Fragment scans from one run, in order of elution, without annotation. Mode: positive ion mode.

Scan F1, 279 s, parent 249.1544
# m/z,intensidad
105.004,999
86.993,378
123.014,292
147.050,186
68.983,141
106.004,137
165.061,81
87.994,41
124.015,37
91.055,31

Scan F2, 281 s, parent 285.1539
# m/z,intensidad
116.966,999
156.997,583
80.946,146
142.982,121
197.029,103
117.966,70
98.956,70
159.013,68
115.970,67
157.998,49

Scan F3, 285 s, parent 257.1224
# m/z,intensidad
130.982,999
116.966,691
131.953,215
156.997,158
80.946,151
173.029,112
159.013,85
171.013,80
131.982,79
129.986,72

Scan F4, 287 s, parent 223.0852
# m/z,intensidad
84.961,999
102.971,205
97.008,157
163.028,131
71.953,114
56.966,104
145.017,67
90.948,60
120.981,57
72.938,46

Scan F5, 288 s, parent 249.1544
# m/z,intensidad
105.004,999
86.993,376
123.014,283
147.050,192
68.983,131
106.004,129
165.061,83
87.994,44
124.015,38

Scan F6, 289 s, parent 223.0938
# m/z,intensidad
84.961,999
102.971,183
97.008,163
163.028,129
71.953,120
56.966,108
145.017,70
120.981,54
90.948,52
72.938,47

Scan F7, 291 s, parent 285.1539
# m/z,intensidad
116.966,999
156.997,633
80.946,162
142.982,124
197.029,111
98.956,77
159.013,74
115.970,73
117.966,71
157.998,49

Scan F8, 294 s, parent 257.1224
# m/z,intensidad
130.982,999
116.966,751
131.953,206
156.997,147
173.029,129
80.946,126
171.013,98
159.013,98
131.982,77
129.986,65

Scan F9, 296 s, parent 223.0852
# m/z,intensidad
84.961,999
102.971,200
97.008,176
163.028,153
71.953,118
56.966,105
145.017,72
120.981,62
90.948,58
72.938,45

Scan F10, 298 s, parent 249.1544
# m/z,intensidad
105.004,999
86.993,441
123.014,257
68.983,169
147.050,166
106.004,124
165.061,62
87.994,60
124.015,38

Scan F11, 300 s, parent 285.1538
# m/z,intensidad
116.966,999
156.997,639
80.946,155
142.982,116
197.028,102
159.013,80
98.956,74
117.966,72
115.970,63
157.998,55

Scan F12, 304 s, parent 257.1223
# m/z,intensidad
130.982,999
116.966,776
131.953,237
156.997,155
173.029,142
80.946,137
159.013,112
171.013,98
131.981,77
129.986,72

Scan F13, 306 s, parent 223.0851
# m/z,intensidad
84.961,999
102.971,192
97.008,176
163.028,126
71.953,108
56.966,103
145.017,72
90.948,51
120.981,44
72.938,43

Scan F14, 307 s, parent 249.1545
# m/z,intensidad
105.004,999
86.993,473
123.014,239
68.983,180
147.050,161
106.004,133
87.994,59
165.061,57
124.015,32

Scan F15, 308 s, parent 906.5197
# m/z,intensidad
201.098,999
906.519,762
175.119,299
706.429,140
202.101,51
707.430,46

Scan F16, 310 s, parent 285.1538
# m/z,intensidad
116.966,999
156.997,624
80.946,175
142.982,124
197.028,114
115.970,74
98.956,74
159.013,73
117.966,67
157.998,65

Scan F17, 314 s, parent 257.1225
# m/z,intensidad
130.982,999
116.966,712
131.953,241
156.997,150
80.946,146
173.029,137
159.013,100
171.013,92
129.986,73
81.071,71

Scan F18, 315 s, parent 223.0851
# m/z,intensidad
84.961,999
97.008,205
102.971,175
163.028,120
71.953,112
56.966,107
145.017,68
90.948,50
72.938,42
120.981,41

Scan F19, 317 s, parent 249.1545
# m/z,intensidad
105.004,999
86.993,510
123.014,242
68.983,184
147.050,169
106.004,130
165.061,64
87.994,63
124.015,37

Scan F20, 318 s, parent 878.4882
# m/z,intensidad
201.098,999
878.488,502
175.119,278
678.398,95
202.102,51
679.398,38

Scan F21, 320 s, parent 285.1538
# m/z,intensidad
116.966,999
156.997,615
80.946,148
142.982,114
197.029,112
117.966,72
159.013,71
98.956,68
115.970,67
157.998,60

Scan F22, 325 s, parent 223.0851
# m/z,intensidad
84.961,999
97.008,225
102.971,191
163.028,131
71.953,120
56.966,112
145.017,71
120.981,52
90.948,52
116.985,41

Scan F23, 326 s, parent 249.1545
# m/z,intensidad
105.004,999
86.993,484
123.014,235
68.983,187
147.050,156
106.004,137
165.061,63
87.994,60
124.015,34

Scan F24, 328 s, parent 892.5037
# m/z,intensidad
201.098,999
892.503,552
175.119,288
692.413,120
202.101,50
693.418,37

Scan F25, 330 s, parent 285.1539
# m/z,intensidad
116.966,999
156.997,621
80.946,165
142.982,120
197.029,109
159.013,79
117.966,76
98.956,74
115.970,68
157.998,66

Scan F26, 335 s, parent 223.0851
# m/z,intensidad
84.960,999
97.008,257
102.971,171
71.953,110
163.028,109
56.966,105
145.017,65
90.948,56
72.938,45
120.981,40

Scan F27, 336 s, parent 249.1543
# m/z,intensidad
105.004,999
86.993,452
123.014,251
147.050,161
68.983,156
106.004,136
165.061,63
87.994,57
124.015,35

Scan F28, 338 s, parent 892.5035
# m/z,intensidad
201.098,999
892.503,554
175.119,291
692.412,109
202.102,54
693.417,43

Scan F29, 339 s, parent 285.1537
# m/z,intensidad
116.966,999
156.997,627
80.946,165
197.029,122
142.982,122
117.966,85
98.956,76
159.013,73
115.970,73
157.998,62

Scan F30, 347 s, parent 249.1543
# m/z,intensidad
105.004,999
86.993,476
123.014,243
68.983,182
147.050,159
106.004,135
87.994,62
165.061,56
124.015,33

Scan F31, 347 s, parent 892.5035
# m/z,intensidad
201.098,999
892.503,540
175.119,269
692.411,109
202.101,51
693.413,34

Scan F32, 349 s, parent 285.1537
# m/z,intensidad
116.966,999
156.997,613
80.946,165
142.982,116
197.029,111
159.013,82
98.956,76
117.966,69
115.970,61
157.998,50

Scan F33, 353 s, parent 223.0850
# m/z,intensidad
84.960,999
97.008,299
102.971,163
71.953,113
56.966,99
163.028,97
145.017,69
90.948,52
78.998,51
72.938,43

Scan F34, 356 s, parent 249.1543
# m/z,intensidad
105.004,999
86.993,507
123.014,220
68.983,212
147.050,159
106.004,133
87.994,65
165.060,52

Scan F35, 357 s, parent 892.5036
# m/z,intensidad
201.098,999
892.504,556
175.119,289
692.414,109
202.102,50
693.413,36

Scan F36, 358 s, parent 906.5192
# m/z,intensidad
201.098,999
906.519,725
175.119,282
706.428,128
202.101,51
707.429,49

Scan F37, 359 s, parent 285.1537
# m/z,intensidad
116.966,999
156.997,612
80.946,140
197.029,108
142.982,108
159.013,91
115.970,71
98.956,70
117.966,66
157.998,56

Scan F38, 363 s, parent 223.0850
# m/z,intensidad
84.960,999
97.008,307
102.971,164
71.953,109
56.966,108
163.027,98
145.017,61
90.948,54
78.998,47
72.938,43

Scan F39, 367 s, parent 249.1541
# m/z,intensidad
105.004,999
86.993,532
123.014,223
68.983,217
147.050,169
106.004,135
87.994,69
165.061,60
124.015,32

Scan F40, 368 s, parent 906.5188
# m/z,intensidad
201.098,999
906.519,764
175.119,303
706.429,141
202.102,47
707.431,46

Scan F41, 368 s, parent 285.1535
# m/z,intensidad
116.966,999
156.997,654
80.946,155
142.982,124
197.028,123
159.013,82
117.966,73
98.956,73
115.970,67
157.999,51

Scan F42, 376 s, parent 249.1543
# m/z,intensidad
105.004,999
86.993,556
123.014,223
68.983,217
147.050,160
106.004,133
87.994,65
165.061,56

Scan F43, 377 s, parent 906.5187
# m/z,intensidad
201.098,999
906.519,832
175.119,296
706.427,152
707.433,52
202.102,49

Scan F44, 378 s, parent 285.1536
# m/z,intensidad
116.966,999
156.997,630
80.946,151
142.982,111
197.028,107
159.013,87
117.966,76
115.970,71
98.956,67
157.998,57

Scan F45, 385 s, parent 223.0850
# m/z,intensidad
84.960,999
97.008,348
102.971,166
71.953,107
163.027,100
56.966,89
145.017,65
78.998,50
90.948,49
116.985,45

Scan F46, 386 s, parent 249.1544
# m/z,intensidad
105.004,999
86.993,579
68.983,230
123.014,203
147.050,158
106.004,133
87.994,81
165.060,54

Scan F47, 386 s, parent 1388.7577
# m/z,intensidad
1388.758,999
1256.714,163
1370.747,162
1078.566,97
1371.746,76
1257.715,61
1238.705,30
1079.572,27
1239.705,13
946.520,8

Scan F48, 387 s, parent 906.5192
# m/z,intensidad
201.098,999
906.519,805
175.119,291
706.428,152
707.432,51
202.102,51

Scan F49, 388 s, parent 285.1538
# m/z,intensidad
116.966,999
156.997,626
80.946,155
142.982,125
197.029,105
159.013,84
117.966,75
98.956,74
115.970,65
157.998,59

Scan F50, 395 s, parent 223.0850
# m/z,intensidad
84.960,999
97.008,401
102.971,199
163.028,130
71.953,123
56.966,106
145.017,70
90.948,62
139.054,59
116.985,54

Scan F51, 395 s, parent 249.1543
# m/z,intensidad
105.004,999
86.993,570
68.983,250
123.014,212
147.050,158
106.004,131
87.994,65
165.061,53
91.055,34
69.984,32

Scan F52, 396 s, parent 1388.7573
# m/z,intensidad
1388.758,999
1256.715,170
1370.746,169
1078.566,103
1371.747,79
1257.716,62
1238.702,33
1079.570,27
1239.698,12
946.524,8

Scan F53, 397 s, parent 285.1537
# m/z,intensidad
116.966,999
156.997,601
80.946,152
142.982,116
197.029,107
159.013,78
117.966,68
98.956,68
115.970,62
157.998,53

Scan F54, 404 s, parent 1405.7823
# m/z,intensidad
1388.758,999
1389.758,410
1256.714,124
1370.746,114
1078.566,55
1371.745,50
1257.715,44

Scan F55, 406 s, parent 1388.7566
# m/z,intensidad
1388.757,999
1256.714,169
1370.746,168
1078.566,102
1371.746,78
1257.716,65
1238.702,31
1079.571,27
1239.697,13
946.523,8

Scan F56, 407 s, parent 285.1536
# m/z,intensidad
116.966,999
156.997,596
80.946,135
142.982,115
197.028,114
159.013,93
117.966,66
115.970,62
98.956,60
157.998,56

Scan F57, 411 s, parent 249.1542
# m/z,intensidad
105.004,999
86.993,475
123.014,237
68.983,179
147.050,163
106.004,134
91.055,75
165.061,67
87.994,60
105.070,36

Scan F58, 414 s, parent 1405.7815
# m/z,intensidad
1388.758,999
1389.759,427
1256.715,121
1370.747,113
1078.566,61
1371.747,54
1257.715,45

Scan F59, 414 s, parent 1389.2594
# m/z,intensidad
1256.714,999
1370.747,989
1371.748,909
1257.716,786
1078.566,663
1079.570,358
1238.703,216
1239.706,163
1372.733,78
946.523,73

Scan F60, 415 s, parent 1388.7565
# m/z,intensidad
1388.758,999
1256.714,171
1370.747,164
1078.566,100
1371.745,83
1257.716,63
1238.703,33
1079.568,29
1239.706,15
946.523,10

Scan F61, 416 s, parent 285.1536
# m/z,intensidad
116.966,999
156.997,646
80.946,132
142.982,116
197.029,110
159.013,94
117.966,81
98.956,66
115.970,62
157.998,51

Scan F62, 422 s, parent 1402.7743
# m/z,intensidad
1402.772,999
1270.730,155
1384.763,154
1092.582,90
1385.761,74
1271.731,55
155.864,53
1401.220,42
1389.760,41
1390.761,35

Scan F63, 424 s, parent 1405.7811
# m/z,intensidad
1388.758,999
1389.758,425
1256.715,129
1370.747,110
1078.566,66
1371.745,53
1257.715,42
1405.775,31

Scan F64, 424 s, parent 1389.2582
# m/z,intensidad
1256.714,999
1370.748,956
1371.747,885
1257.716,730
1078.565,650
1079.569,365
1238.703,201
1239.706,176
1372.728,82
946.519,61

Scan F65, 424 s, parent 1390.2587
# m/z,intensidad
1371.749,999
1257.717,912
1079.569,503
1372.749,495
1258.718,375
1256.715,277
1078.566,253
1239.706,198
1370.748,192
1080.572,144

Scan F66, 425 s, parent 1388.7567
# m/z,intensidad
1388.758,999
1256.714,175
1370.747,165
1078.566,97
1371.746,85
1257.716,67
1238.703,33
1079.571,28
1239.700,14
946.519,9

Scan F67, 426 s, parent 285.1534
# m/z,intensidad
116.966,999
156.997,552
159.013,114
80.946,111
142.982,101
197.029,95
117.966,74
115.970,61
157.998,52
98.956,44

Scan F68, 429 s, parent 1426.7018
# m/z,intensidad
1426.722,999
1410.737,53
1411.739,38
1388.755,20
1389.764,15
1412.734,12
1390.765,9
1352.665,5

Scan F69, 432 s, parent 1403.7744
# m/z,intensidad
1403.775,999
1385.764,176
1271.732,151
1270.732,113
1384.763,112
1092.581,82
1093.585,80
1386.755,64
155.976,52
1388.758,47

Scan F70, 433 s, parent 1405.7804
# m/z,intensidad
1388.757,999
1389.758,448
1256.714,130
1370.747,123
1078.565,65
1371.746,58
1257.716,51

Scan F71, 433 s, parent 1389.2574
# m/z,intensidad
1256.714,999
1370.747,993
1371.748,951
1257.716,853
1078.566,682
1079.568,369
1238.704,203
1239.702,179
1372.730,91
1353.736,64

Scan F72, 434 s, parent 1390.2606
# m/z,intensidad
1257.717,999
1371.749,989
1079.569,536
1372.748,508
1258.718,408
1256.713,371
1078.566,300
1370.747,269
1239.706,207
1080.573,149

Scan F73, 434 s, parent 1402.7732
# m/z,intensidad
1402.772,999
1270.729,165
1384.763,152
1092.581,92
1385.760,72
1271.732,54
155.864,53
1389.760,50
1401.220,49
1388.757,41

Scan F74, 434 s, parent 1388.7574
# m/z,intensidad
1388.758,999
1370.747,171
1256.714,158
1078.566,97
1371.745,76
1257.715,53
1238.700,29
1079.570,27
1239.703,13
946.521,10

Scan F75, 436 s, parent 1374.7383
# m/z,intensidad
1374.742,999
1242.698,183
1356.731,152
1064.551,97
1357.728,81
1243.699,64
1224.684,33
152.858,28
1065.554,26
1225.687,13

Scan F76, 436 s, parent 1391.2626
# m/z,intensidad
1372.752,999
1258.719,835
1257.717,486
1373.748,410
1080.572,371
1371.751,351
1079.571,336
1259.720,282
1240.708,165
1388.781,158

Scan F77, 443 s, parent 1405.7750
# m/z,intensidad
1389.760,999
1388.758,657
1078.566,232
1390.757,227
1273.696,159
1291.703,152
1371.748,121
1257.716,113
1206.626,99
1079.570,97

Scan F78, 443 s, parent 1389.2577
# m/z,intensidad
1370.747,999
1256.714,977
1371.747,929
1257.716,795
1078.566,654
1079.569,368
1238.704,204
1239.704,155
1372.729,76
946.520,67

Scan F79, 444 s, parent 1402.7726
# m/z,intensidad
1402.774,999
1270.731,167
1384.763,161
1092.582,98
1385.759,68
155.862,64
1271.731,56
1252.721,30
155.974,25
1093.587,23

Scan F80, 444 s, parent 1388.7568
# m/z,intensidad
1388.757,999
1370.747,169
1256.714,159
1078.566,100
1371.746,65
1257.717,53
1238.703,29
1079.573,22
1239.709,11
946.522,9

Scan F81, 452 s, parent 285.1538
# m/z,intensidad
116.966,999
156.997,594
80.946,122
197.029,112
142.982,110
159.013,91
117.966,72
115.970,66
98.956,59
157.998,51

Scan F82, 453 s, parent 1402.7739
# m/z,intensidad
1402.774,999
1384.762,158
1270.730,154
1092.583,88
1385.759,74
1271.734,56
155.864,54
1252.718,30
155.976,21
1093.582,21

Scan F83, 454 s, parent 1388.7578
# m/z,intensidad
1388.758,999
1370.747,189
1256.714,172
1371.745,91
1078.566,87
1257.716,69
1238.702,40
1079.569,23
1239.702,16
946.527,9

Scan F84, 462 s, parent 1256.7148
# m/z,intensidad
1256.715,999
1238.703,261
946.523,184
1239.703,138
947.527,59
1221.688,16
1220.687,15
1240.682,13
311.196,8

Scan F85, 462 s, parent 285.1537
# m/z,intensidad
116.966,999
156.997,632
80.946,141
142.982,112
197.029,105
159.013,104
117.966,75
115.970,70
98.956,69
157.998,59

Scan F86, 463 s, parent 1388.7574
# m/z,intensidad
1388.758,999
1370.747,270
1256.714,196
1371.746,122
1257.715,69
1078.567,69
1238.702,53
1239.708,21
1079.575,16
1255.687,12

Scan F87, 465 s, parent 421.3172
# m/z,intensidad
376.260,999
302.186,282
377.263,278
293.184,154
292.202,106
57.071,100
209.128,94
303.190,54
358.250,40
275.175,34

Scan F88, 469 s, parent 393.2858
# m/z,intensidad
376.260,999
302.186,494
57.071,306
293.184,246
377.262,244
209.128,211
292.202,205
303.189,89
275.175,88
218.129,53

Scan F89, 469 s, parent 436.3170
# m/z,intensidad
376.259,999
302.186,352
377.262,261
293.184,183
292.202,146
57.071,145
209.128,122
303.189,65
275.175,45
127.050,45

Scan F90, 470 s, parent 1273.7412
# m/z,intensidad
1256.715,999
1257.716,427
1238.704,162
946.524,113
1239.702,82

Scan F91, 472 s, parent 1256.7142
# m/z,intensidad
1256.715,999
1238.703,262
946.523,185
1239.703,143
947.526,60
1220.693,16
1221.681,13
1240.682,13
311.197,12

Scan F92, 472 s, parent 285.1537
# m/z,intensidad
116.966,999
156.997,619
80.946,138
142.982,126
159.013,98
197.029,96
117.966,79
115.970,74
98.956,57
118.980,52

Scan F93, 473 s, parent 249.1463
# m/z,intensidad
105.004,999
86.993,788
68.983,400
123.014,147
147.050,144
106.004,123
87.994,100
91.055,59
69.984,48
105.070,41

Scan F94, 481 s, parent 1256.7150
# m/z,intensidad
1256.715,999
1238.704,256
946.523,193
1239.703,145
947.527,55
1220.685,13
1221.672,12
311.197,12
1240.682,8

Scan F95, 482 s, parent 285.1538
# m/z,intensidad
116.966,999
156.997,571
80.946,141
197.029,113
159.013,108
142.982,97
117.966,74
115.970,70
98.956,63
226.043,53

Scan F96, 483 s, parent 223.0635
# m/z,intensidad
84.960,999
97.008,526
209.011,263
91.058,178
78.998,132
73.048,128
102.971,123
169.034,114
71.953,105
214.986,104

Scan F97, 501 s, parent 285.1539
# m/z,intensidad
116.966,999
156.997,579
80.946,134
142.982,115
159.013,102
197.029,92
115.970,64
117.966,63
118.980,57
98.956,57

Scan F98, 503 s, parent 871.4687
# m/z,intensidad
740.374,999
871.468,762
741.377,409
754.390,46
714.395,34

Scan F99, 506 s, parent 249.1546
# m/z,intensidad
105.004,999
86.993,627
68.983,262
123.014,192
147.050,150
106.004,131
87.994,75
165.061,49
69.984,31
91.055,31

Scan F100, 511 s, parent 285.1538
# m/z,intensidad
116.966,999
156.997,590
80.946,127
142.982,120
197.029,99
159.013,87
117.966,75
118.980,68
115.970,68
98.956,59

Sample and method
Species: Desmonostoc muscorum
Acquired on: Q Exactive Focus
Study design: Solid-phase extraction fractions of increasing polarity (n-hexane, ethyl acetate, methanol) from the cyanobacterium Desmonostoc muscorum LEGE 12446 were analysed by LC-MS/MS for natural products.
Preparation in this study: SPE fractionation with n-hexane, ethyl acetate and methanol; analysed on a Q Exactive Focus.
Run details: method: Q Exactive Focus; material: cyanobacterial biomass extract; strain: LEGE 12446
Title: Desmonostoc muscorum LEGE 12446
